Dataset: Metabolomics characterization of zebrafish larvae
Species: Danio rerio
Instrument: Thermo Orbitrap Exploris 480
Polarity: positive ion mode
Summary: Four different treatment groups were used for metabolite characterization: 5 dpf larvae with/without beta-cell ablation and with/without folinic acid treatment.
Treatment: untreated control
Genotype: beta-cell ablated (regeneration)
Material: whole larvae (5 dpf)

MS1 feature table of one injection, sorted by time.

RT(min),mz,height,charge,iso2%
5.46,237.075,5.6e5,-,-
5.46,82.053,4.7e5,-,-
5.46,80.037,2.6e5,-,-
5.46,236.090,2.4e5,-,-
5.46,858.596,2.3e5,-,-
5.46,78.287,1.5e5,-,-
5.46,82.048,1.2e5,-,-
5.46,92.286,1.2e5,-,-
5.46,193.060,8.3e4,-,-
5.46,81.043,7.2e4,-,-
5.47,533.185,4.1e5,1,-
5.47,238.118,2.0e5,-,-
5.47,814.538,1.4e5,-,-
5.47,92.510,1.1e5,-,-
5.47,238.136,1.0e5,-,-
5.47,89.842,9.0e4,-,-
5.47,283.151,8.9e4,-,-
5.47,166.068,8.0e4,-,-
5.49,780.648,2.6e5,-,-
5.49,716.523,2.2e5,1,-
5.49,555.167,1.5e5,-,-
5.49,651.399,1.5e5,-,-
5.49,260.161,1.4e5,-,-
5.49,839.609,1.4e5,-,-
5.50,672.409,3.7e5,-,-
5.50,802.535,2.6e5,-,-
5.51,85.076,3.4e5,-,-
5.51,738.447,1.6e5,-,-
5.51,300.095,1.1e5,-,-
5.52,781.463,1.1e5,-,-
5.52,86.952,1.0e5,-,-
5.52,196.083,8.9e4,-,-
5.53,238.073,3.5e5,-,-
5.53,258.059,1.3e5,-,-
5.53,181.059,1.2e5,-,-
5.53,241.084,8.1e4,-,-
5.53,208.083,8.0e4,-,-
5.54,238.081,6.9e5,-,-
5.54,221.086,3.5e5,-,-
5.54,188.092,2.8e5,-,-
5.54,780.481,2.2e5,-,-
5.54,221.080,9.6e4,-,-
5.54,111.092,8.3e4,-,-
5.55,459.148,1.6e5,-,-
5.55,178.072,7.3e4,-,-
5.56,238.114,4.4e5,-,-
5.56,497.162,3.9e5,-,-
5.56,694.923,2.8e5,-,-
5.56,780.629,2.7e5,-,-
5.56,796.582,2.0e5,-,-
5.56,218.067,1.8e5,-,-
5.56,692.523,1.7e5,-,-
5.56,274.202,1.6e5,-,-
5.56,257.113,1.3e5,-,-
5.56,236.098,1.2e5,-,-
5.56,195.141,8.6e4,-,-
5.58,198.155,1.1e5,-,-
5.59,819.573,7.0e5,-,-
5.59,180.052,1.2e5,-,-
5.59,781.485,9.4e4,-,-
5.59,351.152,7.9e4,-,-
5.60,86.840,7.1e5,-,-
5.60,240.080,4.8e5,-,-
5.60,302.207,3.7e5,-,-
5.60,86.727,2.9e5,-,-
5.60,716.435,2.7e5,2,-
5.60,803.539,1.4e5,-,-
5.60,695.425,1.4e5,-,-
5.60,781.651,1.3e5,-,-
5.60,797.587,1.1e5,-,-
5.60,84.062,9.1e4,-,-
5.60,859.601,8.7e4,-,-
5.60,760.963,7.8e4,-,-
5.61,476.183,4.2e5,-,-
5.61,237.123,1.5e5,-,-
5.61,277.104,9.3e4,-,-
5.61,164.047,8.5e4,-,-
5.61,693.527,7.6e4,-,-
5.62,92.510,1.1e5,-,-
5.62,776.521,9.2e4,-,-
5.62,193.086,8.1e4,-,-
5.62,717.439,7.7e4,-,-
5.63,283.123,3.7e5,-,-
5.63,760.461,1.5e5,-,-
5.64,276.050,4.2e5,-,-
5.64,278.106,3.7e5,-,-
5.64,238.068,1.7e5,-,-
5.64,238.127,1.2e5,-,-
5.64,501.359,1.1e5,-,-
5.64,727.575,1.0e5,-,-
5.65,112.059,9.1e4,-,-
5.67,401.143,3.1e5,-,-
5.67,273.121,2.3e5,-,-
5.67,662.484,8.3e4,-,-
5.67,896.631,7.8e4,-,-
5.68,261.079,3.8e5,-,-
5.68,84.062,1.0e5,-,-
5.68,816.591,9.7e4,-,-
5.68,267.134,7.3e4,-,-
5.69,89.843,1.2e5,-,-
